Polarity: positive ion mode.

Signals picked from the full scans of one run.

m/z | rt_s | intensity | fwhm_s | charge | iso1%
706.587 | 471 | 2.2e3 | 10 | - | -
597.334 | 471 | 2.1e3 | 4 | - | -
343.286 | 471 | 5.1e3 | 28 | - | -
111.020 | 471 | 5.0e3 | 8 | - | -
307.263 | 471 | 4.7e3 | 2 | - | -
578.416 | 471 | 3.2e3 | 34 | - | -
414.265 | 471 | 3.1e3 | 5 | - | -
754.583 | 471 | 2.4e3 | 3 | - | -
561.415 | 471 | 2.3e3 | 3 | - | -
604.537 | 471 | 2.3e3 | 2 | - | -
284.910 | 471 | 3.9e3 | 15 | - | -
648.466 | 471 | 2.7e3 | 1 | - | -
606.548 | 471 | 2.5e3 | 3 | - | -
271.154 | 471 | 2.2e3 | 3 | - | -
399.251 | 471 | 2.2e3 | 5 | - | -
312.151 | 471 | 2.2e3 | 14 | - | -
601.513 | 471 | 2.1e3 | 20 | - | -
709.496 | 472 | 4.5e3 | 3 | - | -
248.059 | 472 | 3.8e3 | 3 | - | -
575.103 | 472 | 1.1e4 | 3 | 1 | 49
355.068 | 472 | 1.0e4 | 3 | 1 | 31
559.372 | 472 | 4.0e3 | 1 | - | -
243.883 | 472 | 2.2e3 | 4 | - | -
457.350 | 472 | 2.0e3 | 6 | - | -
539.344 | 472 | 4.1e3 | 4 | - | -
248.055 | 472 | 3.4e3 | 8 | - | -
365.135 | 472 | 2.9e3 | 23 | - | -
613.477 | 472 | 2.2e3 | 8 | - | -
560.419 | 473 | 5.1e3 | 3 | - | -
226.948 | 473 | 2.2e3 | 2 | - | -
754.575 | 473 | 2.9e3 | 5 | - | -
481.265 | 474 | 2.5e3 | 16 | - | -
239.145 | 474 | 2.0e3 | 3 | - | -
742.557 | 474 | 2.0e3 | 7 | - | -
100.510 | 474 | 5.9e3 | 89 | - | -
429.335 | 474 | 3.3e3 | 21 | - | -
835.657 | 474 | 2.5e3 | 7 | - | -
865.514 | 474 | 2.0e3 | 4 | - | -
142.988 | 474 | 6.5e3 | 33 | - | -
220.023 | 474 | 4.5e3 | 6 | - | -
